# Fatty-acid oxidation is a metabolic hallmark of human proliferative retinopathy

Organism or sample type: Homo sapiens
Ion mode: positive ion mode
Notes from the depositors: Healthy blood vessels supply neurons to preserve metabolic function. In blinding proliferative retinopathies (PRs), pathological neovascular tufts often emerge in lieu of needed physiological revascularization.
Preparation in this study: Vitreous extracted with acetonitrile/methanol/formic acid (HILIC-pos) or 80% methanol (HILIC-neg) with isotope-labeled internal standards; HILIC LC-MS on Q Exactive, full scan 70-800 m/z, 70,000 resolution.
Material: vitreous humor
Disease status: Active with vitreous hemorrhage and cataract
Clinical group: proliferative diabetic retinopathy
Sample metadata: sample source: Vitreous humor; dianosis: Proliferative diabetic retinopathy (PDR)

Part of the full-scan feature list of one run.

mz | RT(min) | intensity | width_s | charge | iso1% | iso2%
125.986 | 13.29 | 1.2e6 | 4 | - | - | -
141.000 | 13.34 | 1.1e6 | 3 | - | - | -
125.986 | 13.37 | 1.2e6 | 4 | - | - | -
217.107 | 13.38 | 7.3e5 | 3 | - | - | -
84.960 | 13.39 | 3.4e5 | 3 | - | - | -
214.084 | 13.41 | 1.2e5 | 3 | - | - | -
125.986 | 13.42 | 1.2e6 | 5 | - | - | -
100.076 | 13.42 | 4.2e5 | 30 | - | - | -
114.091 | 13.44 | 7.7e5 | 176 | - | - | -
151.096 | 13.44 | 1.3e5 | 397 | - | - | -
214.095 | 13.46 | 1.5e5 | 55 | 1 | 10 | -
216.085 | 13.47 | 8.6e5 | 42 | - | - | -
84.960 | 13.47 | 3.6e5 | 58 | - | - | -
214.094 | 13.47 | 1.4e5 | 7 | 1 | 10 | -
141.959 | 13.48 | 1.7e6 | 8 | - | - | -
141.000 | 13.48 | 1.1e6 | 17 | - | - | -
118.065 | 13.48 | 7.0e5 | 30 | - | - | -
125.986 | 13.53 | 1.2e6 | 4 | - | - | -
113.964 | 13.57 | 3.6e5 | 90 | - | - | -
214.084 | 13.57 | 1.3e5 | 14 | - | - | -
217.107 | 13.62 | 8.5e5 | 7 | - | - | -
149.023 | 13.62 | 7.9e5 | 54 | - | - | -
214.084 | 13.63 | 1.2e5 | 8 | - | - | -
182.985 | 13.67 | 1.7e6 | 29 | - | - | -
144.982 | 13.67 | 7.0e5 | 20 | - | - | -
217.107 | 13.71 | 7.1e5 | 6 | - | - | -
141.959 | 13.77 | 1.7e6 | 6 | - | - | -
141.000 | 13.78 | 1.1e6 | 13 | - | - | -
118.065 | 13.78 | 7.1e5 | 35 | - | - | -
125.986 | 13.84 | 1.2e6 | 12 | - | - | -
217.107 | 13.87 | 7.0e5 | 7 | - | - | -
125.986 | 13.90 | 1.2e6 | 2 | - | - | -
217.107 | 13.90 | 7.3e5 | 5 | - | - | -
141.959 | 13.91 | 1.7e6 | 12 | - | - | -
195.102 | 13.91 | 2.2e5 | 161 | - | - | -
149.023 | 13.94 | 7.1e5 | 32 | - | - | -
125.986 | 13.95 | 1.2e6 | 4 | - | - | -
217.107 | 13.99 | 7.5e5 | 3 | - | - | -
214.084 | 13.99 | 1.4e5 | 20 | - | - | -
214.094 | 14.02 | 1.1e5 | 24 | - | - | -
